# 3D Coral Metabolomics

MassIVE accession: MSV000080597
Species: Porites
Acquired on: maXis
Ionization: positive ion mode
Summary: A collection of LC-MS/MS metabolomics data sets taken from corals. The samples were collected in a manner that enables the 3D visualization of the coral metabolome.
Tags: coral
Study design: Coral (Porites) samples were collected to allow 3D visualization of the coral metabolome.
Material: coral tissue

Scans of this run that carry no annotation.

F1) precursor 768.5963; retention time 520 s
104.111	0.155
184.067	1.000
252.098	0.111
254.858	0.132
283.832	0.111
303.146	0.109
314.777	0.146
328.823	0.107
341.243	0.169
355.132	0.137
361.231	0.132
364.815	0.141
365.785	0.107
374.728	0.213
381.122	0.127
403.260	0.113
419.312	0.113
423.761	0.109
432.671	0.139
445.794	0.123
446.651	0.132
448.670	0.107
450.301	0.125
453.243	0.144
480.897	0.116
492.655	0.208
508.654	0.120
513.282	0.113
529.276	0.113
544.610	0.107
550.625	0.192
565.298	0.107
612.570	0.107
645.336	0.113
664.523	0.116
768.592	0.109

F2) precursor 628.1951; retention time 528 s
147.054	0.067
167.048	0.084
207.028	0.074
223.057	0.526
224.058	0.236
225.042	0.156
225.088	0.045
226.035	0.051
227.037	0.056
239.087	0.053
266.999	0.112
268.969	0.047
268.997	0.055
281.048	0.106
282.046	0.102
285.006	0.267
286.009	0.059
297.076	0.121
299.058	0.667
300.059	0.116
301.058	0.135
341.011	0.093
342.011	0.074
355.065	1.000
356.068	0.272
357.065	0.174
358.069	0.076
359.026	0.301
360.029	0.228
361.027	0.094
371.100	0.212
372.100	0.048
373.078	0.121
429.086	0.150
448.120	0.049
626.546	0.058

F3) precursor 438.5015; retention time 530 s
172.852	0.078
181.055	0.052
182.862	0.071
187.069	0.053
193.101	0.066
195.009	0.069
198.857	0.035
214.250	0.082
215.253	0.069
234.053	0.057
242.280	0.049
243.276	0.076
246.024	0.059
269.094	0.042
270.315	0.030
277.123	0.047
283.303	0.028
293.215	0.046
299.110	0.054
319.233	0.062
338.178	0.058
378.131	0.036
379.149	0.052
379.180	0.054
380.276	0.040
399.190	0.076
416.699	0.069
418.153	0.031
435.919	0.043
436.695	0.045
438.501	1.000

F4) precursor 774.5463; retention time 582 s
80.933	0.139
89.046	0.162
120.955	0.139
134.095	0.139
163.999	0.240
176.821	0.137
184.067	0.191
200.858	0.155
244.837	0.134
254.817	0.204
256.815	0.410
290.102	0.139
307.294	0.242
316.778	0.162
318.767	0.152
330.975	0.155
331.221	0.160
355.067	0.155
356.058	0.147
372.739	0.170
389.220	0.152
428.685	0.144
430.688	0.224
432.699	0.299
441.723	0.162
447.116	0.137
453.757	0.139
481.210	0.137
490.090	0.157
590.107	0.196
610.565	0.139
634.513	0.157
666.513	0.162
722.535	0.209
731.506	0.201
774.547	1.000

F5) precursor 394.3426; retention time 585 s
80.933	0.054
114.053	0.066
134.087	0.433
135.090	0.060
148.107	0.069
149.088	0.067
150.017	0.058
173.085	0.082
185.087	0.067
186.879	0.076
190.021	0.069
201.032	0.103
206.775	0.062
214.152	0.056
216.067	0.055
216.869	0.083
234.093	0.058
236.731	0.065
240.848	0.055
245.099	0.061
251.162	0.056
252.172	0.085
253.122	0.059
282.223	0.080
308.143	0.069
311.387	0.060
313.192	0.056
318.240	0.070
322.249	0.236
323.251	0.209
333.167	0.064
367.115	0.070
374.706	0.057
391.239	0.067
392.207	0.078
394.344	1.000

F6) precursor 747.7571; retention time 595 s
91.043	0.205
137.007	0.173
164.842	0.203
193.110	0.184
194.857	0.157
196.857	0.168
244.195	0.173
254.821	0.200
271.108	0.160
312.957	0.160
318.776	0.325
361.268	0.213
367.773	0.213
369.776	0.397
370.740	0.349
371.773	0.384
372.742	1.000
373.772	0.208
373.797	0.235
374.734	0.520
378.809	0.227
393.185	0.197
400.730	0.163
424.790	0.179
425.735	0.448
427.738	0.296
428.706	0.371
430.696	0.854
432.689	0.480
434.686	0.205
477.769	0.224
478.747	0.299
480.735	0.416
482.732	0.235
483.702	0.256
486.662	0.264

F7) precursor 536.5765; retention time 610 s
80.931	0.102
94.049	0.122
101.048	0.093
111.070	0.129
130.117	0.108
135.059	0.160
140.895	0.224
156.997	0.098
166.082	0.168
184.881	0.193
196.857	0.098
212.250	0.112
218.073	0.091
226.035	0.114
242.095	0.098
243.204	0.100
249.102	0.100
256.259	0.149
260.235	0.116
262.245	0.299
265.276	0.122
266.875	0.112
281.291	0.122
282.273	0.313
293.211	0.131
302.796	0.116
311.141	0.118
357.007	0.114
371.136	0.093
382.080	0.116
383.449	0.125
467.267	0.133
522.219	0.131
533.325	0.131
534.349	0.114
536.575	1.000

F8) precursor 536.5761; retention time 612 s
137.042	0.138
148.100	0.112
155.065	0.127
168.069	0.179
172.986	0.103
178.095	0.134
200.985	0.099
206.056	0.121
221.109	0.099
231.204	0.116
233.018	0.101
237.108	0.101
255.106	0.110
256.819	0.177
271.098	0.138
281.294	0.123
282.275	0.496
283.279	0.172
284.290	0.347
285.300	0.116
299.317	0.108
300.301	0.103
303.067	0.095
336.255	0.138
338.307	0.170
359.126	0.127
381.177	0.134
393.193	0.106
422.343	0.131
423.243	0.103
457.918	0.127
480.170	0.153
498.285	0.114
498.471	0.106
517.132	0.095
536.578	1.000

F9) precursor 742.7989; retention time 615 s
177.115	0.224
198.864	0.187
206.095	0.161
254.822	0.193
256.818	0.250
309.831	0.181
312.777	0.471
314.776	0.284
348.986	0.164
357.873	0.218
364.823	0.284
365.777	0.454
366.816	0.374
367.778	0.805
367.824	0.210
368.885	0.184
369.774	1.000
370.741	0.942
371.776	0.365
372.736	0.405
372.796	0.236
374.734	0.396
394.881	0.181
415.754	0.198
420.782	0.354
422.778	0.368
424.774	0.224
425.744	0.569
427.235	0.195
427.742	0.250
461.195	0.190
477.775	0.158
483.945	0.178
492.219	0.175
565.261	0.193
586.974	0.172

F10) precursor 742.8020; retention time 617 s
89.050	0.190
142.977	0.183
146.045	0.196
175.131	0.232
196.858	0.222
254.820	0.232
256.818	0.457
292.304	0.209
311.815	0.351
312.785	0.331
313.815	0.347
314.777	0.325
316.774	0.215
354.316	0.180
362.855	0.264
364.817	0.325
365.798	0.241
366.816	0.344
367.780	0.878
369.779	1.000
370.738	0.482
372.735	0.694
372.812	0.190
374.724	0.238
376.736	0.196
389.754	0.183
420.785	0.424
422.782	0.357
423.743	0.309
425.745	0.492
427.757	0.187
428.697	0.219
472.877	0.219
474.800	0.203
475.788	0.183
623.452	0.203

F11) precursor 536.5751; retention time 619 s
82.934	0.102
100.932	0.053
106.063	0.074
169.085	0.053
177.104	0.074
184.889	0.074
190.014	0.068
207.095	0.058
227.095	0.056
240.841	0.052
241.100	0.070
241.134	0.068
242.265	0.070
253.039	0.066
270.305	0.066
272.125	0.056
281.095	0.058
281.293	0.051
281.318	0.059
282.271	0.381
283.175	0.053
284.289	0.283
284.803	0.064
299.308	0.075
311.281	0.052
314.061	0.053
326.351	0.076
340.386	0.059
368.391	0.055
372.727	0.051
405.229	0.071
445.264	0.068
531.161	0.067
533.329	0.069
534.570	0.094
536.575	1.000

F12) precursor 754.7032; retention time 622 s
77.068	0.165
109.088	0.190
145.088	0.169
231.194	0.160
254.815	0.265
256.821	0.167
259.247	0.153
276.266	0.490
277.269	0.217
300.286	0.194
314.778	0.174
362.270	0.236
372.736	0.211
374.726	0.277
376.733	0.270
380.356	0.153
380.957	0.165
392.291	0.208
400.716	0.263
428.693	0.215
429.729	0.169
430.694	0.561
432.471	0.199
432.691	1.000
434.685	0.371
485.691	0.252
486.659	0.533
487.692	0.199
488.656	0.954
489.694	0.185
544.617	0.211
546.605	0.336
576.401	0.176
576.532	0.291
612.539	0.233
738.585	0.162

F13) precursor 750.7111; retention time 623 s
93.059	0.124
109.093	0.180
119.068	0.128
123.074	0.146
196.860	0.183
198.858	0.204
254.824	0.180
256.821	0.246
316.768	0.274
361.273	0.237
362.260	0.159
369.775	0.211
370.734	0.222
371.765	0.126
372.734	0.545
373.787	0.165
374.730	0.389
376.732	0.356
392.288	0.222
425.735	0.274
428.694	0.346
429.735	0.233
430.694	1.000
431.736	0.126
432.696	0.795
433.717	0.137
434.686	0.415
480.783	0.189
482.738	0.183
483.699	0.146
485.697	0.289
486.660	0.561
488.655	0.259
533.752	0.126
536.725	0.143
687.043	0.141

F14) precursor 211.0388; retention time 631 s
105.030	0.117
107.051	0.144
109.026	0.316
111.001	0.129
120.066	0.127
121.071	0.104
122.993	0.061
128.046	0.089
129.031	0.087
131.049	0.121
132.059	0.051
146.077	0.172
148.088	0.112
150.058	1.000
151.063	0.133
151.859	0.087
152.065	0.138
154.059	0.095
156.057	0.161
166.119	0.093
169.063	0.117
173.090	0.212
181.082	0.117
196.078	0.102
197.022	0.119
198.084	0.097

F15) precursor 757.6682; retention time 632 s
95.074	0.129
185.071	0.129
254.822	0.139
256.818	0.559
258.812	0.146
274.799	0.134
302.884	0.225
311.135	0.134
312.778	0.270
330.752	0.134
332.751	0.136
359.255	0.176
370.734	0.143
372.743	0.336
376.723	0.181
399.251	0.134
421.041	0.160
429.107	0.131
430.695	0.207
432.689	0.749
434.328	0.146
434.689	0.556
436.687	0.310
485.702	0.193
486.654	0.383
487.699	0.150
488.656	0.986
489.703	0.160
490.653	1.000
541.664	0.155
542.683	0.160
543.648	0.237
544.598	0.197
546.619	0.530
547.505	0.174
548.606	0.401

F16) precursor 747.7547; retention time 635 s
126.067	0.203
161.076	0.151
169.080	0.156
177.107	0.148
181.138	0.179
193.079	0.187
205.106	0.174
224.092	0.171
314.779	0.265
316.771	0.345
322.993	0.158
336.885	0.187
358.964	0.174
367.773	0.223
369.777	0.416
370.737	0.530
371.772	0.345
372.735	1.000
372.800	0.158
374.730	0.543
389.768	0.197
422.786	0.327
423.744	0.306
424.777	0.317
425.737	0.561
427.734	0.455
428.701	0.743
429.733	0.369
430.696	0.657
432.692	0.382
477.786	0.423
480.736	0.343
482.743	0.192
483.688	0.270
536.695	0.169
552.216	0.169

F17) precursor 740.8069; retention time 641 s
112.971	0.127
194.007	0.138
224.018	0.154
254.820	0.290
289.163	0.125
291.907	0.136
303.091	0.129
311.817	0.194
314.778	0.205
316.772	0.425
330.897	0.174
332.845	0.125
359.865	0.167
360.830	0.287
361.871	0.143
362.825	0.316
364.823	0.350
365.786	0.298
367.782	1.000
367.825	0.167
368.812	0.127
369.778	0.310
370.737	0.136
370.786	0.129
371.777	0.143
372.737	0.185
415.838	0.151
420.783	0.296
422.826	0.192
423.745	0.138
424.794	0.180
463.003	0.129
469.222	0.140
469.274	0.131
473.791	0.265
569.372	0.136

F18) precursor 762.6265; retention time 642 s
82.930	0.177
96.913	0.174
101.055	0.179
159.932	0.177
196.859	0.268
254.817	0.450
256.816	0.242
258.815	0.350
312.783	0.350
314.782	0.179
316.770	0.219
363.168	0.182
370.744	0.188
372.734	0.262
374.733	0.425
382.928	0.182
390.712	0.217
428.702	0.288
430.696	0.707
434.688	0.473
436.688	0.359
444.666	0.197
477.021	0.199
486.653	0.276
490.654	0.712
494.532	0.188
544.635	0.177
546.616	0.422
548.610	1.000
550.607	0.769
550.692	0.205
552.607	0.222
587.535	0.177
588.559	0.259
604.571	0.382
606.575	0.177

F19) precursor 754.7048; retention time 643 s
149.040	0.125
190.944	0.109
193.903	0.102
198.857	0.104
207.052	0.108
254.819	0.335
256.814	0.144
285.216	0.111
290.918	0.104
295.080	0.108
310.312	0.106
312.773	0.102
329.797	0.108
360.732	0.102
361.262	0.139
371.726	0.118
372.734	0.309
374.736	0.207
376.728	0.167
379.869	0.116
380.791	0.135
427.735	0.118
428.705	0.229
429.723	0.109
430.694	0.387
432.691	1.000
434.687	0.451
436.686	0.135
483.696	0.189
484.797	0.113
485.690	0.240
486.654	0.413
488.653	0.781
490.651	0.450
544.609	0.288
752.562	0.120

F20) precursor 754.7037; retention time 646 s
82.935	0.151
198.859	0.132
243.169	0.144
254.813	0.271
256.816	0.442
258.806	0.125
306.995	0.153
330.742	0.153
361.278	0.269
370.740	0.218
372.734	0.347
374.730	0.444
376.732	0.155
392.283	0.157
397.823	0.146
402.229	0.134
428.698	0.364
429.735	0.282
430.692	0.648
432.690	1.000
432.743	0.148
434.688	0.368
436.691	0.181
438.687	0.144
468.939	0.146
483.695	0.213
484.734	0.167
485.694	0.532
486.655	0.250
487.691	0.294
488.653	0.965
543.651	0.146
546.604	0.338
566.984	0.127
575.307	0.137
735.533	0.130

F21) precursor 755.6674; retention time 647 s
120.860	0.097
149.127	0.110
153.157	0.130
165.084	0.095
232.071	0.102
239.079	0.105
254.820	0.229
256.820	0.231
258.809	0.121
309.792	0.100
312.778	0.097
330.743	0.102
364.285	0.121
370.737	0.198
372.734	0.144
373.905	0.113
374.732	0.174
376.732	0.146
380.736	0.126
385.903	0.108
392.308	0.149
408.883	0.108
428.694	0.197
430.691	1.000
432.691	0.651
434.689	0.318
436.691	0.138
485.689	0.143
486.654	0.154
487.691	0.110
488.650	0.816
492.714	0.107
519.025	0.111
544.606	0.229
546.611	0.211
641.507	0.118

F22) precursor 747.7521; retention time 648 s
237.959	0.148
256.816	0.172
258.811	0.145
279.803	0.127
312.781	0.135
316.772	0.179
318.769	0.277
367.787	0.183
369.777	0.247
370.735	0.368
371.763	0.185
372.732	0.538
374.731	0.528
376.731	0.268
378.714	0.197
379.922	0.143
383.199	0.135
423.733	0.141
425.742	0.588
427.736	0.490
428.693	0.686
429.736	0.185
430.693	1.000
430.778	0.121
432.693	0.287
441.138	0.131
478.742	0.152
479.777	0.397
481.692	0.168
482.733	0.143
483.699	0.152
485.697	0.135
531.742	0.135
538.696	0.168
572.501	0.166
643.376	0.119

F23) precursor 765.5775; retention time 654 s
124.077	0.141
130.083	0.190
191.121	0.162
196.852	0.275
254.820	0.311
254.847	0.319
256.817	0.429
258.813	0.434
314.778	0.159
316.771	0.254
370.737	0.424
372.740	0.347
374.732	0.216
384.935	0.144
390.711	0.404
392.846	0.144
394.854	0.144
395.810	0.152
428.697	0.332
430.702	0.609
432.690	0.606
434.690	0.373
461.054	0.146
475.087	0.172
488.659	0.445
490.653	0.296
492.658	0.509
546.608	0.198
548.610	0.434
550.606	1.000
552.615	0.275
554.599	0.445
599.743	0.159
602.561	0.219
604.569	0.417
606.568	0.285

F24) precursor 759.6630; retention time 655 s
147.001	0.136
162.046	0.141
196.860	0.160
254.817	0.435
256.814	0.184
258.815	0.390
280.127	0.125
307.760	0.134
312.783	0.180
318.847	0.134
360.812	0.151
365.772	0.128
370.735	0.162
372.735	0.370
372.801	0.151
374.735	0.167
376.725	0.182
428.706	0.193
428.756	0.128
430.690	0.411
432.690	0.314
434.693	0.240
436.682	0.128
485.680	0.203
486.660	0.162
487.702	0.175
488.655	0.411
490.653	1.000
492.718	0.132
502.611	0.132
544.619	0.249
546.622	0.491
547.661	0.145
548.617	0.610
550.604	0.271
715.427	0.134

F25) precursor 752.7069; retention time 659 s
80.934	0.064
164.000	0.087
196.858	0.112
227.080	0.068
233.015	0.066
254.814	0.116
256.817	0.250
314.776	0.119
316.767	0.100
370.745	0.285
372.734	0.341
374.730	0.328
376.727	0.292
378.727	0.073
382.803	0.066
391.749	0.068
427.740	0.078
427.792	0.074
428.693	0.361
429.729	0.178
430.694	1.000
432.691	0.924
433.726	0.070
434.688	0.282
436.685	0.101
481.693	0.104
482.737	0.145
483.698	0.099
485.693	0.294
486.659	0.302
487.698	0.146
488.654	0.404
490.652	0.142
492.654	0.103
551.351	0.072
637.475	0.083

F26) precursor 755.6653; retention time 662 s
133.089	0.122
196.865	0.136
225.872	0.124
254.819	0.309
256.816	0.405
312.785	0.178
314.774	0.130
320.012	0.122
320.140	0.138
326.787	0.120
353.217	0.118
361.271	0.148
372.736	0.305
374.736	0.335
376.729	0.252
378.722	0.142
381.765	0.146
401.016	0.148
427.759	0.160
428.700	0.309
430.698	0.401
432.692	0.635
434.692	0.425
436.678	0.198
486.657	0.361
487.689	0.210
488.653	0.982
490.654	1.000
492.653	0.229
529.061	0.124
541.662	0.212
543.655	0.194
544.616	0.152
546.631	0.168
689.501	0.132
753.441	0.130

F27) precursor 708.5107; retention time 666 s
101.058	0.122
103.034	0.120
173.066	0.109
183.061	0.116
195.089	0.124
204.079	0.138
244.228	0.122
258.813	0.107
267.267	0.136
272.785	0.120
324.944	0.107
329.158	0.136
370.746	0.110
439.209	0.138
495.259	0.622
496.260	0.188
496.354	0.147
497.264	0.153
516.506	0.103
529.448	0.103
550.040	0.172
551.327	0.597
551.428	0.128
552.224	0.109
552.342	0.496
554.398	0.110
606.169	0.155
607.386	0.587
607.480	0.275
608.387	0.314
609.392	0.128
632.436	0.105
651.494	0.105
663.450	1.000
664.446	0.304
665.440	0.118

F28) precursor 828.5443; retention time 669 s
83.045	0.043
124.077	0.122
126.058	0.043
126.088	0.045
147.037	0.038
148.076	0.057
157.980	0.038
159.084	0.038
162.095	0.116
163.085	0.129
165.106	0.309
166.090	1.000
167.089	0.210
167.131	0.041
168.101	0.036
184.061	0.044
196.105	0.038
212.040	0.041
256.862	0.040
258.805	0.038
267.207	0.048
279.891	0.039
298.076	0.041
320.034	0.041
373.120	0.042
423.119	0.041
452.954	0.046
457.433	0.045
478.134	0.037
478.664	0.038
510.827	0.041
512.820	0.043
542.057	0.038
601.024	0.038
663.475	0.037
826.742	0.041

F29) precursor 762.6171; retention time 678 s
138.896	0.182
167.113	0.134
193.040	0.142
198.854	0.259
208.134	0.148
233.017	0.138
254.819	0.305
256.814	0.353
258.815	0.194
314.784	0.213
316.774	0.175
332.930	0.142
370.736	0.144
370.764	0.180
372.731	0.355
376.723	0.223
382.962	0.146
386.716	0.140
388.749	0.157
428.695	0.267
430.701	0.451
432.692	0.526
434.682	0.169
436.684	0.152
486.654	0.184
488.653	0.323
492.651	0.787
512.497	0.393
544.613	0.140
546.613	0.445
547.649	0.148
548.608	1.000
548.690	0.159
550.606	0.284
552.592	0.171
604.572	0.225

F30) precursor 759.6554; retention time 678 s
143.119	0.122
157.119	0.138
161.121	0.131
198.855	0.133
238.091	0.140
254.820	0.146
256.817	0.278
258.810	0.142
264.134	0.114
272.089	0.134
276.068	0.118
314.777	0.123
356.117	0.120
368.994	0.140
370.735	0.142
372.736	0.330
374.729	0.296
379.205	0.114
385.756	0.131
428.690	0.151
430.687	0.460
430.764	0.134
432.688	0.473
434.686	0.444
475.249	0.129
486.657	0.241
488.657	0.573
490.651	1.000
491.833	0.118
496.429	0.116
543.661	0.116
544.620	0.313
546.616	0.740
548.612	0.668
552.601	0.116
602.565	0.158
